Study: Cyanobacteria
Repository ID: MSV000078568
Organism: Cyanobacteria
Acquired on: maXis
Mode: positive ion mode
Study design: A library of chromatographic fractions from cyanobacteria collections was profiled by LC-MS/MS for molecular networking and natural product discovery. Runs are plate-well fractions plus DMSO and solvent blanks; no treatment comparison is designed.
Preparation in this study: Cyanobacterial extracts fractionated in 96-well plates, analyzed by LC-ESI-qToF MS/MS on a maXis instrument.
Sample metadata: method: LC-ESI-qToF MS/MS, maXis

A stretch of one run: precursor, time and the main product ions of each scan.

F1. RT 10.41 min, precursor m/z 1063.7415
98.0617; 8 / 207.1266; 8 / 226.9494; 19 / 283.2614; 8 / 308.8957; 8 /
331.2227; 11 / 355.1835; 9 / 359.8914; 10 / 378.1655; 8 / 378.9004; 8 /
386.9318; 9 / 439.0245; 8 / 451.2309; 9 / 457.8503; 8 / 522.4651; 8 /
522.5934; 100 / 523.5992; 48 / 524.6026; 16 / 526.2981; 8 / 541.5197; 8 /
563.5108; 12 / 624.3145; 9 / 822.3327; 8 / 870.4507; 9 / 961.5881; 12 /
962.5806; 10 / 963.6046; 9 / 991.2936; 9

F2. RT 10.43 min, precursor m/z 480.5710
113.1402; 62 / 135.1132; 52 / 158.9620; 45 / 166.0940; 40 / 179.1880; 42 /
226.9484; 100 / 262.9097; 43 / 267.2974; 39 / 279.2962; 43 / 309.2249; 44 /
317.0256; 40 / 343.2233; 46 / 356.6858; 50 / 406.2450; 44 / 411.0891; 42 /
429.4376; 58 / 436.8424; 43 / 436.9214; 41 / 446.8073; 41 / 447.3080; 40 /
450.4368; 42 / 455.2736; 45 / 461.4652; 40 / 463.4637; 40 / 477.3065; 48 /
477.3395; 39 / 478.3594; 39 / 478.4097; 42

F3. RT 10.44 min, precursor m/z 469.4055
98.9151; 30 / 238.8971; 29 / 243.1332; 39 / 252.8710; 30 / 265.9681; 27 /
272.3188; 39 / 293.1681; 30 / 333.9543; 36 / 371.2428; 30 / 397.4438; 44 /
400.9830; 30 / 403.3938; 29 / 411.3071; 31 / 413.7689; 29 / 426.1472; 35 /
427.0968; 27 / 427.3354; 30 / 466.3346; 37 / 466.5271; 100 / 467.2806; 33 /
467.3193; 33 / 467.3613; 27 / 467.5401; 67

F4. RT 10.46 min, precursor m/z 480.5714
126.1339; 76 / 135.1108; 76 / 197.9808; 83 / 220.9411; 79 / 226.9464; 77 /
241.2468; 53 / 260.8225; 100 / 269.8708; 64 / 321.3242; 53 / 339.2122; 64 /
339.9897; 53 / 411.2342; 74 / 414.2061; 94 / 434.3416; 58 / 443.4645; 58 /
478.2329; 71 / 478.4897; 68

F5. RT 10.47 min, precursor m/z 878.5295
111.0812; 64 / 155.1037; 52 / 158.9619; 73 / 178.1318; 58 / 258.2159; 57 /
291.2423; 55 / 329.2499; 56 / 341.2650; 53 / 499.3571; 59 / 506.3239; 63 /
523.3437; 65 / 563.5094; 71 / 564.5029; 56 / 570.8677; 55 / 651.2719; 84 /
652.2893; 73 / 677.3686; 66 / 722.4260; 79 / 723.4090; 76 / 746.9034; 56 /
786.3845; 53 / 813.7602; 55 / 818.4851; 52 / 822.4323; 56 / 835.4643; 55 /
860.4774; 100 / 861.4883; 83 / 875.7321; 65

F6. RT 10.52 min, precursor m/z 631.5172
94.0613; 3 / 155.0693; 4 / 158.9618; 6 / 173.1445; 4 / 207.0842; 3 /
226.9502; 14 / 227.9469; 4 / 244.1296; 4 / 288.1299; 6 / 291.2939; 4 /
294.9604; 4 / 340.3612; 5 / 362.9266; 6 / 430.9118; 6 / 482.9987; 4 /
498.9037; 5 / 508.3244; 4 / 563.4993; 100 / 564.5021; 44 / 565.5162; 7 /
566.5118; 6 / 567.4585; 6 / 588.5848; 3 / 613.4877; 3 / 628.3907; 4 /
628.8947; 4 / 629.8882; 4 / 629.9482; 4

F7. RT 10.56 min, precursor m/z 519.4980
179.1827; 27 / 191.1808; 26 / 226.9508; 62 / 230.0714; 25 / 257.0787; 25 /
268.3071; 25 / 270.3123; 49 / 271.3163; 25 / 323.0213; 28 / 347.3254; 22 /
384.0405; 22 / 388.8482; 35 / 404.4459; 25 / 417.4084; 22 / 418.8776; 26 /
419.7194; 24 / 424.8910; 23 / 437.0879; 27 / 445.2689; 23 / 448.2894; 23 /
473.4607; 29 / 481.4507; 23 / 491.4723; 24 / 505.4980; 28 / 514.4107; 24 /
517.2146; 37 / 517.2833; 29 / 517.3684; 100

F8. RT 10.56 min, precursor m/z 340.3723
171.0346; 37 / 183.0127; 43 / 204.0391; 36 / 224.2283; 41 / 238.2239; 46 /
255.0818; 38 / 268.2647; 38 / 290.2153; 57 / 298.3055; 35 / 299.2185; 100 /
301.2276; 36 / 302.0918; 36 / 307.7986; 40 / 313.1606; 41 / 318.2210; 41 /
321.3209; 37 / 338.3314; 72

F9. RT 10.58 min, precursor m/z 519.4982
133.0943; 24 / 158.9613; 36 / 207.2014; 24 / 209.0131; 24 / 249.9175; 23 /
269.8711; 24 / 270.3153; 40 / 311.3040; 34 / 317.1357; 23 / 340.3242; 25 /
371.3620; 23 / 422.0857; 23 / 441.2980; 52 / 442.3061; 23 / 447.9653; 28 /
451.2824; 26 / 455.2655; 39 / 455.3292; 33 / 487.4940; 28 / 503.2213; 29 /
515.8724; 23 / 517.2248; 30 / 517.3691; 100 / 517.4427; 30 / 517.5398; 26

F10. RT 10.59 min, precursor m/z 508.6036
158.8342; 60 / 179.1056; 57 / 188.8557; 61 / 189.1211; 63 / 226.9496; 76 /
256.2913; 57 / 284.8116; 71 / 304.9735; 70 / 306.8969; 60 / 309.1306; 56 /
316.6574; 74 / 320.8687; 73 / 347.1617; 66 / 371.8339; 63 / 395.4429; 84 /
437.2380; 64 / 441.2951; 60 / 442.0999; 56 / 442.8887; 61 / 455.4651; 66 /
468.3012; 64 / 475.4955; 100 / 477.7767; 81 / 487.4789; 63 / 488.4901; 81 /
505.3501; 61 / 506.2753; 64 / 506.5661; 87

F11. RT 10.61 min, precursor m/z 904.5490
226.9527; 73 / 242.9367; 24 / 294.9399; 18 / 321.1247; 18 / 473.2347; 17 /
498.9034; 23 / 515.2425; 50 / 516.2491; 17 / 531.2494; 24 / 564.5107; 21 /
566.8837; 18 / 575.2612; 47 / 576.2635; 19 / 591.2585; 100 / 592.2607; 24 /
593.2660; 32 / 634.8744; 28 / 661.2994; 48 / 662.3036; 33 / 702.8585; 23 /
748.4297; 17 / 770.8547; 33 / 861.4866; 17 / 871.5299; 17 / 886.4976; 34 /
888.4918; 16 / 889.4999; 20 / 902.5405; 17

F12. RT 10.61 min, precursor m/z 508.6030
226.2415; 49 / 226.9495; 79 / 227.9481; 46 / 237.0519; 49 / 256.2975; 44 /
270.9739; 44 / 274.8009; 59 / 306.8945; 54 / 308.8820; 49 / 313.1431; 49 /
316.7883; 46 / 359.3710; 44 / 371.1632; 52 / 387.3865; 44 / 394.0745; 49 /
414.7737; 44 / 437.2357; 95 / 441.2886; 100 / 463.2496; 51 / 465.1492; 46 /
476.3027; 52 / 500.9911; 43 / 502.4266; 43 / 505.3453; 43 / 505.4443; 35 /
506.5571; 43
